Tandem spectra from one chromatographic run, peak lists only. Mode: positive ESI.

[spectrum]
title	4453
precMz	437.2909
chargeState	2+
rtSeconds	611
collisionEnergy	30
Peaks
75.596(5); 75.621(4); 81.070(6); 87.045(12); 89.060(100); 93.226(5); 99.081(7); 133.086(76); 134.090(6); 143.107(8);
144.669(4); 149.024(11); 167.033(8); 169.569(5); 177.112(19); 233.417(5); 239.153(5); 266.284(47); 284.264(6); 284.294(30);
420.287(9); 779.355(10)

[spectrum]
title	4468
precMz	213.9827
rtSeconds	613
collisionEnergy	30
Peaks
57.071(24); 58.066(23); 90.904(4); 131.930(22); 140.143(14); 141.001(6); 149.940(100); 163.146(10); 163.956(3); 167.951(18);
172.957(15); 186.091(3); 208.172(3)

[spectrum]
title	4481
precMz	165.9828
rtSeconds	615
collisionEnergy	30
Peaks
84.960(5); 120.081(100); 121.084(3); 131.049(3); 142.967(6); 149.023(5)

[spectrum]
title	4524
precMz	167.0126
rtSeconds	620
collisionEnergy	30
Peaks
84.960(18); 102.971(5); 103.055(2); 107.086(2); 120.081(100); 120.981(3); 121.084(15); 125.964(2); 126.055(3); 127.040(2);
127.049(3); 131.049(3); 142.967(6); 143.997(2); 149.023(13); 149.060(2)

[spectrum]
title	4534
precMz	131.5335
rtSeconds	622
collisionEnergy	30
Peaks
69.071(3); 84.045(3); 85.048(7); 86.097(100); 87.004(23); 88.005(13); 89.002(3); 96.010(6); 97.010(19); 98.008(5);
106.015(2); 113.964(4); 115.964(2)

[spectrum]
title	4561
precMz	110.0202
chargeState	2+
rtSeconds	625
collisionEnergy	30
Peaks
69.071(9); 77.999(4); 86.007(3); 87.005(100); 87.506(6); 94.012(3); 96.010(34); 97.010(5); 98.512(14); 113.964(25);
131.974(17); 154.990(2)

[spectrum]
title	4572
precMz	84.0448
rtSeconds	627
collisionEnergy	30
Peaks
55.055(1); 56.050(18); 57.034(1); 84.045(100)

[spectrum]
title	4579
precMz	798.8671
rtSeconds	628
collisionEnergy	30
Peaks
429.178(28); 440.215(91); 458.223(100); 475.288(73); 484.781(22); 513.268(18); 599.307(18); 603.382(78); 604.383(55); 623.333(19);
703.356(19); 727.567(22); 733.384(18); 737.344(20); 750.462(90); 751.452(23); 755.352(59); 756.355(26); 772.374(22); 785.058(24);
785.391(21)

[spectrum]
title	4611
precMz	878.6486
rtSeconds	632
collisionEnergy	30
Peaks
410.201(20); 411.257(26); 440.214(83); 441.216(23); 458.223(100); 459.228(26); 475.289(72); 476.289(22); 501.231(22); 572.271(22);
603.383(58); 604.380(36); 622.836(23); 644.309(31); 735.334(21); 735.456(23); 750.454(78); 751.442(46); 755.351(33); 784.725(23);
785.055(23); 822.484(24)

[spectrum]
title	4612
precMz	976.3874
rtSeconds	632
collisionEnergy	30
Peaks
411.263(25); 440.214(94); 458.223(100); 475.287(65); 603.384(59); 604.381(32); 644.308(29); 750.452(72); 751.462(42); 755.357(40);
784.720(22); 876.930(23); 877.431(29); 897.518(50); 898.531(38); 926.471(25); 926.972(22); 927.458(24); 947.970(30); 948.482(27);
968.552(58); 969.554(36)

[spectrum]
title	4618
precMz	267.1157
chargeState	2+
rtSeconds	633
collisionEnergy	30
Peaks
57.071(5); 71.086(5); 74.007(3); 74.024(4); 81.070(3); 88.040(31); 89.048(12); 92.673(7); 106.986(14); 131.086(5);
136.062(87); 146.060(14); 147.081(3); 152.991(44); 165.127(3); 172.978(3); 203.143(3); 226.159(4); 300.078(4); 336.243(100);
337.246(29); 481.380(3)

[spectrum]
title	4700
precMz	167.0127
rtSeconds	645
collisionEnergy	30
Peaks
84.960(14); 102.971(5); 103.055(2); 120.081(100); 120.981(2); 121.084(15); 125.071(2); 125.964(2); 126.055(3); 127.039(2);
127.050(3); 131.049(4); 142.967(5); 143.997(2); 149.023(12); 149.060(2)

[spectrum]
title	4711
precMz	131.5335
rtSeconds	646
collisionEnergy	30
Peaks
69.071(3); 84.045(3); 85.048(7); 86.061(2); 86.097(100); 87.004(28); 88.005(15); 89.002(4); 96.010(7); 97.010(23);
98.008(6); 106.015(3); 111.021(3); 113.964(4); 115.964(3)

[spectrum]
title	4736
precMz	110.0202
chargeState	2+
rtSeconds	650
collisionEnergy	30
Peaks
69.071(6); 77.999(4); 86.007(3); 87.005(100); 87.506(5); 94.012(2); 96.010(33); 97.010(4); 98.512(13); 113.964(26);
131.974(16)

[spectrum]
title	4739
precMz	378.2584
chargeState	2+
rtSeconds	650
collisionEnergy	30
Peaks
67.016(4); 73.029(4); 73.066(3); 80.055(5); 87.045(5); 87.081(12); 89.060(100); 90.064(4); 92.673(4); 102.068(5);
107.071(4); 109.051(3); 124.081(5); 131.107(5); 133.086(63); 157.648(3); 165.074(3); 177.112(20); 183.320(3); 252.292(3);
266.957(5); 336.876(3)

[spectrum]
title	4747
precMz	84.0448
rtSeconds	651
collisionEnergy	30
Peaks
55.055(1); 56.050(17); 57.034(1); 84.045(100)

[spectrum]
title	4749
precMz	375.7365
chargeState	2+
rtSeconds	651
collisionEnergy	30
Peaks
63.698(4); 73.029(33); 80.055(38); 83.741(4); 87.045(8); 89.060(100); 93.037(17); 101.502(4); 102.068(25); 107.071(4);
116.075(8); 119.053(7); 124.081(8); 133.086(63); 145.068(15); 146.093(4); 177.112(7); 203.040(5); 218.441(4); 346.703(3);
408.801(5)

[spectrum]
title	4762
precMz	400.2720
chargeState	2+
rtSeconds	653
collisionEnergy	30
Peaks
69.071(3); 71.086(2); 71.736(2); 73.065(3); 80.055(10); 87.044(5); 87.081(15); 89.060(100); 92.674(5); 102.068(14);
107.071(3); 124.081(5); 129.055(3); 131.107(14); 133.086(54); 177.112(14); 221.139(2); 274.053(3); 306.714(2); 466.555(2);
521.610(3); 680.026(3)

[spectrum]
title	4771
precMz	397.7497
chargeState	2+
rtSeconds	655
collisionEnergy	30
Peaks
73.029(19); 80.055(34); 87.044(17); 89.060(100); 90.064(4); 92.671(3); 92.676(6); 93.037(5); 95.051(4); 102.068(27);
116.074(10); 119.052(4); 124.081(16); 133.086(50); 134.089(3); 140.068(3); 145.068(11); 146.094(4); 155.099(3); 177.112(13);
203.052(3); 777.756(3)

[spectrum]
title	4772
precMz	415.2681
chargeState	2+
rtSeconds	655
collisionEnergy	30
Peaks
73.029(19); 78.670(4); 80.055(32); 87.045(8); 89.060(100); 90.521(4); 92.671(4); 92.677(5); 93.037(6); 102.068(24);
113.109(4); 116.075(7); 119.086(5); 122.709(4); 124.081(27); 133.086(73); 145.069(5); 146.094(19); 155.099(10); 177.112(26);
204.320(4); 221.843(4)

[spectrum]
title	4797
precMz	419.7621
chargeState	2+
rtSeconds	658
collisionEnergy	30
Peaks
73.029(17); 80.055(36); 87.045(10); 88.798(5); 89.060(100); 102.068(18); 107.071(5); 119.053(4); 124.081(7); 125.992(4);
133.086(55); 146.094(5); 149.024(8); 149.791(4); 177.112(5); 253.988(4); 266.959(25); 284.930(5); 289.599(5); 319.474(5);
343.191(5); 355.917(5)

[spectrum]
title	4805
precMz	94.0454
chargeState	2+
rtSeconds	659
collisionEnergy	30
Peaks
53.039(16); 53.998(5); 54.035(10); 59.522(7); 67.055(11); 68.527(8); 71.030(100); 71.530(10); 72.028(5); 78.038(6);
80.035(65); 80.536(8); 81.034(4); 82.538(27); 83.038(2); 91.055(40); 91.543(8); 92.058(6); 96.053(6); 100.025(6);
105.045(11); 118.035(4)

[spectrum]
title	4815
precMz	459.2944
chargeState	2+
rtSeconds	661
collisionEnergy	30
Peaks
73.029(14); 73.066(6); 80.055(32); 87.045(19); 89.060(100); 93.037(4); 102.068(31); 103.375(3); 107.071(5); 111.073(6);
124.081(21); 133.086(92); 134.088(4); 146.094(14); 155.099(14); 177.112(31); 223.227(3); 232.736(3); 346.349(3); 375.123(4);
417.236(12); 605.450(3)

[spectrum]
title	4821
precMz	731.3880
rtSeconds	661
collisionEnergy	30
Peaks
503.225(13); 519.254(22); 589.522(15); 600.316(18); 601.312(18); 605.353(13); 610.339(16); 614.363(100); 615.364(14); 618.325(93);
619.324(17)

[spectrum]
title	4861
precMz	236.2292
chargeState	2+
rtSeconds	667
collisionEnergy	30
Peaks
57.071(39); 67.055(11); 71.086(11); 81.070(13); 85.065(28); 85.102(7); 95.086(7); 104.071(11); 107.086(7); 123.117(12);
131.086(100); 172.977(38); 177.055(11); 186.185(69); 186.687(20); 189.160(31); 190.988(17); 195.114(9); 222.140(8); 270.279(10);
331.332(68); 332.335(19)

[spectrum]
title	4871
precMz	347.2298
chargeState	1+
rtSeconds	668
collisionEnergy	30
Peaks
121.953(1); 136.062(4); 167.191(1); 347.230(100)

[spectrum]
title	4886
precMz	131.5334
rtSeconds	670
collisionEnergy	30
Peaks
69.071(4); 84.045(3); 85.048(8); 86.097(100); 87.004(32); 88.005(21); 89.002(6); 90.055(2); 96.010(8); 97.010(31);
98.007(8); 106.015(3); 111.020(4); 113.964(5); 115.964(4)

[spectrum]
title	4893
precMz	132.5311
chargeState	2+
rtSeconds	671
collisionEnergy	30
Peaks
69.071(3); 86.097(100); 87.100(7); 88.005(11); 88.022(3); 89.002(9); 97.010(20); 98.008(16); 99.512(11); 100.510(9);
106.015(3); 108.518(5); 109.515(5); 111.020(2); 115.964(2)

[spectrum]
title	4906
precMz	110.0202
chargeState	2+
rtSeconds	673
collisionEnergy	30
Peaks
69.070(5); 72.938(2); 77.999(4); 86.007(3); 87.004(100); 87.506(6); 88.005(2); 94.012(3); 96.010(35); 96.511(3);
97.010(5); 98.512(14); 113.964(26); 131.974(19)

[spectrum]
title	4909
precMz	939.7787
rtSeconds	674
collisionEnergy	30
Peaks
461.276(12); 483.255(13); 519.257(38); 597.340(17); 600.313(29); 601.308(15); 614.362(100); 615.365(34); 618.325(91); 619.327(36);
761.429(33); 762.431(15); 832.466(24); 892.466(12); 903.502(28); 904.506(14); 921.494(16); 921.995(13)

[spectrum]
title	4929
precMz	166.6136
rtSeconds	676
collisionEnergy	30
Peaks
84.960(7); 102.971(2); 120.081(100); 121.084(10); 131.049(4); 134.096(4); 138.081(40); 142.967(6); 149.023(8); 149.060(2)

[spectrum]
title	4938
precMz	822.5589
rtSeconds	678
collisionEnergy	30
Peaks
461.277(19); 482.305(12); 483.259(16); 519.255(30); 597.336(15); 600.316(21); 601.312(15); 614.362(91); 615.365(30); 618.324(100);
619.330(33); 724.434(15); 744.406(8); 748.411(7); 761.429(33); 762.439(14)

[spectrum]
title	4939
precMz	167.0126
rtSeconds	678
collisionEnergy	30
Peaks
84.960(13); 102.971(3); 103.055(2); 120.081(100); 121.084(15); 125.964(2); 126.055(2); 127.050(3); 131.049(4); 138.081(14);
142.967(5); 143.976(2); 149.023(12); 149.060(2)

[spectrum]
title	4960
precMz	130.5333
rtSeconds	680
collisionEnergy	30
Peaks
84.045(100); 84.081(4); 85.048(6); 87.005(37); 88.005(7); 96.010(13); 97.010(12); 106.015(2); 113.964(6)

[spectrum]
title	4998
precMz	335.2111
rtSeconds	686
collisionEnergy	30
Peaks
70.066(3); 132.102(5); 146.117(5); 228.232(23); 229.235(7); 272.258(100); 273.262(29); 316.284(2); 335.213(13)

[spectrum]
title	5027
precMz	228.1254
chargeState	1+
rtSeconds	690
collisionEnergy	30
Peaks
95.086(4); 109.101(3); 116.070(3); 118.967(3); 119.975(12); 123.945(7); 128.951(6); 134.962(9); 142.991(3); 146.961(13);
153.956(6); 163.940(15); 163.965(18); 181.951(41); 181.974(6); 184.099(13); 186.956(5); 186.981(4); 197.107(100); 198.111(6);
204.966(5); 228.125(58)

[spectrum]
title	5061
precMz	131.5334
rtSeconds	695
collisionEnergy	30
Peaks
69.071(3); 84.045(4); 85.048(8); 86.097(100); 87.004(38); 88.005(32); 89.002(10); 90.055(2); 96.010(10); 97.010(48);
98.007(13); 106.015(7); 111.020(5); 113.964(7); 115.964(6); 116.972(2)

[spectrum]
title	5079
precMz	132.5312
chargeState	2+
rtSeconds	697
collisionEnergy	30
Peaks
69.071(3); 86.097(100); 87.100(7); 88.005(19); 88.022(3); 89.002(15); 97.010(30); 97.512(2); 98.008(25); 99.006(2);
99.513(17); 100.510(15); 106.015(5); 107.013(4); 108.518(8); 109.515(6); 111.020(3); 112.018(3); 115.964(4); 117.960(3);
135.970(3); 138.980(2)

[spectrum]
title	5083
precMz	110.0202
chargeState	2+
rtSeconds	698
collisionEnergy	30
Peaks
66.491(2); 69.071(5); 77.999(4); 86.007(4); 87.004(100); 87.506(6); 88.004(3); 94.012(3); 96.010(36); 97.010(5);
98.512(14); 113.964(26); 131.974(18)

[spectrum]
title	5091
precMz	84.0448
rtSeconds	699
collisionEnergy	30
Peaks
56.050(19); 84.045(100)

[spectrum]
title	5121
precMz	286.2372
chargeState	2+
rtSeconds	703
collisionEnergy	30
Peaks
57.071(2); 62.061(28); 81.070(16); 84.081(3); 95.086(3); 102.092(100); 103.095(5); 123.117(41); 124.120(4); 128.107(4);
145.049(17); 183.029(22); 186.185(4); 219.174(3); 244.264(3); 270.279(45); 271.283(7); 286.238(9); 388.305(82); 389.309(19);
510.416(13); 511.420(3)

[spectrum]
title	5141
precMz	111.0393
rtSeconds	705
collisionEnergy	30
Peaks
55.055(9); 68.050(5); 69.071(32); 72.938(3); 77.999(3); 87.004(100); 88.005(15); 89.002(4); 94.012(3); 96.010(32);
97.010(30); 98.008(8); 99.014(2); 106.015(5)

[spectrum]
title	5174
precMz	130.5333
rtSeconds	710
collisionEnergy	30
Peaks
77.999(2); 84.045(100); 84.081(4); 85.048(6); 86.007(2); 87.004(53); 88.005(11); 96.010(17); 97.010(23); 106.015(4);
113.964(10); 115.964(2)

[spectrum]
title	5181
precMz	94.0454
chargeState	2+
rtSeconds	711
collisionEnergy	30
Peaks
53.039(15); 53.998(7); 54.035(15); 62.024(3); 67.055(12); 68.527(7); 71.030(100); 71.530(12); 72.028(5); 78.037(6);
80.035(64); 80.535(8); 81.034(7); 82.537(30); 83.039(5); 91.055(38); 91.543(9); 92.058(5); 94.045(4); 100.025(3);
105.045(11); 118.035(3)

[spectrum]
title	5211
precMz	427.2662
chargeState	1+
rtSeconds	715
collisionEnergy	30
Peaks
427.266(100)

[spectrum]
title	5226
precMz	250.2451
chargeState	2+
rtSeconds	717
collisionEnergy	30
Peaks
57.071(61); 58.066(18); 59.050(5); 67.055(11); 71.086(21); 81.070(12); 85.065(29); 85.102(12); 92.675(5); 95.086(6);
123.117(13); 140.144(10); 175.111(5); 189.160(44); 200.201(93); 200.702(27); 210.110(6); 232.081(12); 232.101(13); 298.311(6);
359.363(100); 360.366(22)

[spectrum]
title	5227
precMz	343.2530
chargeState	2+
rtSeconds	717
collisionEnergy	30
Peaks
57.071(9); 58.066(4); 71.086(12); 81.070(12); 85.102(3); 99.044(3); 123.117(26); 145.049(4); 145.091(6); 159.065(16);
202.108(5); 202.178(4); 216.123(30); 236.193(100); 236.695(43); 249.201(5); 270.279(24); 301.141(40); 302.143(27); 302.173(4);
388.305(37); 389.308(6)

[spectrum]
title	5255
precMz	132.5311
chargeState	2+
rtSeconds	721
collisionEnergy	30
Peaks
86.097(100); 87.100(7); 88.005(27); 89.002(23); 97.010(56); 97.512(4); 98.008(44); 98.508(4); 99.006(3); 99.513(28);
100.015(3); 100.510(26); 106.015(8); 107.013(8); 108.518(16); 109.515(15); 111.020(4); 112.018(5); 115.964(8); 117.960(5);
135.970(5); 138.980(4)

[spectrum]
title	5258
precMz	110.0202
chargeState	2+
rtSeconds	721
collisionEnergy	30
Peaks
69.071(4); 72.938(2); 77.999(3); 86.007(3); 87.004(100); 87.506(5); 88.005(3); 94.012(2); 96.010(35); 96.511(2);
97.010(7); 98.512(14); 113.964(26); 131.974(18)

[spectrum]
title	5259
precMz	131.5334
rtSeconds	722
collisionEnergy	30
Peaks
69.070(3); 77.999(2); 78.999(4); 84.045(3); 85.048(8); 86.097(98); 87.004(57); 88.005(50); 89.002(14); 96.010(17);
97.010(100); 98.008(26); 100.014(3); 104.018(2); 106.015(15); 107.013(4); 111.020(9); 112.018(2); 113.964(11); 115.964(12);
116.972(4); 117.960(3)

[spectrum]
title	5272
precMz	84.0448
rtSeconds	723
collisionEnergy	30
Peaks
56.050(18); 57.034(1); 84.045(100)

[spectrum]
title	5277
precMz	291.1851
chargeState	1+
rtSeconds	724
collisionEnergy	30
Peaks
248.130(2); 291.185(100)

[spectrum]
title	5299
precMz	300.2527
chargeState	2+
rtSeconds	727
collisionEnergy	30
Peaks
57.071(7); 62.061(30); 81.070(21); 88.076(8); 93.070(6); 95.086(6); 102.092(100); 107.086(5); 121.101(5); 123.117(49);
124.121(5); 139.075(5); 145.049(16); 163.148(25); 187.148(5); 283.173(5); 298.310(30); 300.254(11); 416.337(81); 417.340(18);
538.446(11); 539.450(5)

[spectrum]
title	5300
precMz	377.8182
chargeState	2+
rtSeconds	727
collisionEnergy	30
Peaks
62.061(4); 81.070(2); 84.081(24); 92.675(2); 102.092(22); 123.117(18); 166.159(5); 234.177(100); 234.679(30); 235.181(2);
284.185(14); 288.289(7); 302.196(27); 303.199(3); 337.168(3); 406.294(2); 424.306(7)

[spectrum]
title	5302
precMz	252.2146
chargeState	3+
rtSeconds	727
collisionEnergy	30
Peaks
57.071(60); 71.086(44); 81.070(29); 85.065(8); 85.102(23); 86.097(21); 92.676(24); 102.092(100); 104.107(8); 123.117(70);
131.118(9); 132.102(43); 136.062(8); 186.185(38); 189.160(97); 190.163(9); 211.108(9); 211.145(61); 288.290(24); 302.196(58);
331.331(17); 332.335(8)

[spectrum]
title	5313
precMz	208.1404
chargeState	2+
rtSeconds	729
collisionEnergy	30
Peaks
84.960(39); 102.971(8); 115.964(15); 117.960(20); 120.081(100); 121.084(10); 125.986(11); 133.974(16); 135.970(16); 143.997(24);
149.060(18); 149.096(9); 151.028(8); 162.008(8); 166.086(49); 167.056(23); 171.104(11); 178.112(47); 178.614(9); 181.098(9);
185.997(8); 199.136(23)

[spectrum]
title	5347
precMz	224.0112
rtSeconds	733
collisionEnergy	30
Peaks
57.071(6); 72.938(9); 90.948(6); 93.070(4); 113.964(39); 121.065(5); 131.974(48); 141.958(32); 149.023(53); 150.027(8);
153.959(8); 154.990(12); 155.975(45); 156.983(17); 159.969(100); 165.055(15); 174.993(10); 177.956(39); 177.979(7); 178.991(7);
182.985(19); 200.972(41)

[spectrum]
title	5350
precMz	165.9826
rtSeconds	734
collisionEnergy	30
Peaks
120.081(100); 121.084(3); 131.049(4); 142.967(12); 149.023(3); 149.060(2); 165.983(3)

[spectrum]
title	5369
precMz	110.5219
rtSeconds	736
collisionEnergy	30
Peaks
55.055(3); 68.050(3); 69.071(12); 72.938(3); 77.999(3); 87.004(100); 88.005(9); 94.012(3); 96.010(33); 97.010(17);
99.014(2); 106.015(3)

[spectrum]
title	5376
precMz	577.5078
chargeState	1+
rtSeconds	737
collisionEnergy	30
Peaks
83.086(1); 95.086(1); 184.074(1); 577.509(100)

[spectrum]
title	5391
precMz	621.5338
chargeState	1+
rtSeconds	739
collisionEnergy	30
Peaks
69.056(2); 69.061(4); 184.073(1); 621.535(100)

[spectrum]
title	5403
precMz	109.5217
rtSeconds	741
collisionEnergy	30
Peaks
72.938(2); 77.999(3); 86.007(4); 87.004(100); 94.012(2); 96.010(33)

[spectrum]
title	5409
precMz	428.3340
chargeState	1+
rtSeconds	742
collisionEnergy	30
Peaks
329.186(1); 428.335(100)

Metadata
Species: Mus musculus
Acquired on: Thermo Q Exactive Orbitrap
Study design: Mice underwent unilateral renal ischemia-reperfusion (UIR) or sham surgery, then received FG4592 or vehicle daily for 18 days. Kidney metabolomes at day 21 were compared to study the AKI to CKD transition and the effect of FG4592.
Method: positive mode
Strain: C57BL/6
Time: day 21 after surgery
Material: kidney
Treatment: sham surgery
Study: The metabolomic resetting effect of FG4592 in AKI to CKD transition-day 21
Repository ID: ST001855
